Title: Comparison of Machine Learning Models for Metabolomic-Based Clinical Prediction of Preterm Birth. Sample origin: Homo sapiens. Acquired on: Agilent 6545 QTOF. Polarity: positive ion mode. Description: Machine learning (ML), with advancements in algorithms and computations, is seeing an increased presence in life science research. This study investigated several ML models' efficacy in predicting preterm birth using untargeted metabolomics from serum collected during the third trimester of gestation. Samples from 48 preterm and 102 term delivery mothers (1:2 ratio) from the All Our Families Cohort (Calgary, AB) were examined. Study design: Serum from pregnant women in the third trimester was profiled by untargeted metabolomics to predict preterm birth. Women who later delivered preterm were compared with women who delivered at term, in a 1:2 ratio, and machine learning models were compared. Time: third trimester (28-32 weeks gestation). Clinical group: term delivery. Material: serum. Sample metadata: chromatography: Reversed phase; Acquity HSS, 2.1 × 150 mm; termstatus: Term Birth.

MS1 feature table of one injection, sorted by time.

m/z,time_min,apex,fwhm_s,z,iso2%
466.809,7.99,9.5e2,10,-,-
414.270,7.99,6.0e2,13,-,-
172.169,8.00,2.7e3,4,1,-
367.212,8.00,1.3e3,6,-,-
379.208,8.00,8.0e2,4,-,-
212.088,8.00,5.8e2,4,-,-
783.506,8.00,1.1e3,10,1,-
444.796,8.00,8.8e2,11,2,-
827.531,8.00,8.0e2,10,1,-
422.783,8.00,6.4e2,11,-,-
425.261,8.01,3.2e3,12,1,-
436.282,8.01,6.4e2,10,-,-
277.141,8.02,1.5e3,7,-,-
273.145,8.02,5.9e2,10,-,-
403.749,8.02,1.1e3,11,-,-
709.264,8.02,9.2e2,8,1,-
707.267,8.03,1.3e3,6,-,-
385.137,8.04,1.0e3,4,-,-
251.162,8.04,5.9e2,4,-,-
249.146,8.05,3.0e3,10,1,-
381.234,8.05,1.2e3,12,-,-
247.130,8.05,1.8e3,4,-,-
225.148,8.05,1.1e3,4,-,-
397.182,8.05,8.2e2,5,-,-
343.208,8.05,6.0e2,5,-,-
223.130,8.06,2.8e3,4,1,-
739.479,8.06,1.4e3,11,1,-
520.303,8.06,7.1e2,11,-,-
275.184,8.07,1.1e3,4,-,-
498.290,8.07,6.9e2,11,-,-
696.456,8.07,6.6e2,13,-,-
476.277,8.08,6.2e2,14,-,-
695.453,8.09,2.1e3,13,-,-
209.153,8.09,8.0e2,5,-,-
505.297,8.09,7.8e2,9,-,-
261.109,8.10,9.6e2,5,-,-
461.271,8.11,9.7e2,9,-,-
81.520,8.11,3.5e3,117,-,-
307.187,8.11,3.0e3,3,1,-
353.192,8.11,5.8e2,8,-,-
454.263,8.12,6.0e2,14,-,-
212.088,8.12,5.9e2,4,-,-
403.249,8.12,1.5e3,4,-,-
385.221,8.12,7.7e2,4,-,-
417.245,8.13,1.2e3,7,-,-
425.214,8.14,2.9e3,4,1,-
265.104,8.14,1.0e3,5,-,-
70.012,8.16,2.3e3,117,-,-
305.172,8.16,8.7e2,6,-,-
157.083,8.17,6.0e2,135,-,-
457.273,8.18,6.2e2,10,-,-
652.429,8.18,5.9e2,12,-,-
299.182,8.18,2.3e3,4,1,-
265.149,8.19,1.2e3,3,2,-
257.070,8.19,1.1e3,4,-,-
373.218,8.19,1.1e3,4,-,-
397.182,8.19,7.6e2,3,-,-
630.887,8.19,7.3e2,11,-,-
397.218,8.19,7.3e2,4,-,-
414.299,8.20,3.8e3,3,1,-
432.310,8.20,3.2e3,3,1,-
244.637,8.20,1.6e3,3,2,-
494.284,8.20,8.7e2,4,-,-
347.266,8.20,6.8e2,3,-,-
488.267,8.21,7.5e2,3,1,-
179.143,8.21,5.9e2,4,-,-
183.174,8.22,5.8e2,11,-,-
606.382,8.22,3.8e3,6,-,-
558.420,8.22,2.2e3,7,1,-
299.146,8.22,1.6e3,4,-,-
608.401,8.22,9.3e2,8,-,-
652.400,8.22,7.3e2,12,-,-
223.167,8.22,5.9e2,11,-,-
219.135,8.23,2.2e3,5,-,-
302.304,8.23,1.9e3,5,1,-
608.375,8.23,1.7e3,9,2,-
630.386,8.23,1.1e3,11,1,-
577.354,8.23,9.7e2,15,-,-
541.393,8.23,7.5e2,8,-,-
607.399,8.24,2.7e3,8,-,-
309.130,8.24,6.0e2,4,-,-
231.158,8.24,1.2e3,4,-,-
253.140,8.25,4.3e3,3,1,-
405.187,8.25,4.3e3,4,1,-
275.122,8.25,2.7e3,4,1,-
155.570,8.25,2.0e3,4,2,-
153.128,8.25,8.2e2,4,-,-
213.148,8.26,1.5e3,4,-,-
651.427,8.26,1.4e3,14,-,-
176.143,8.26,6.3e2,3,-,-
387.179,8.26,1.9e3,4,1,-
586.861,8.26,1.1e3,11,2,-
316.187,8.26,9.5e2,3,-,-
269.105,8.26,6.8e2,4,-,-
564.347,8.27,2.4e3,12,2,-
404.206,8.27,1.2e3,4,-,-
425.135,8.27,1.1e3,3,1,-
343.208,8.27,9.6e2,13,-,-
561.869,8.27,7.5e2,11,-,-
396.240,8.27,1.0e3,13,-,-
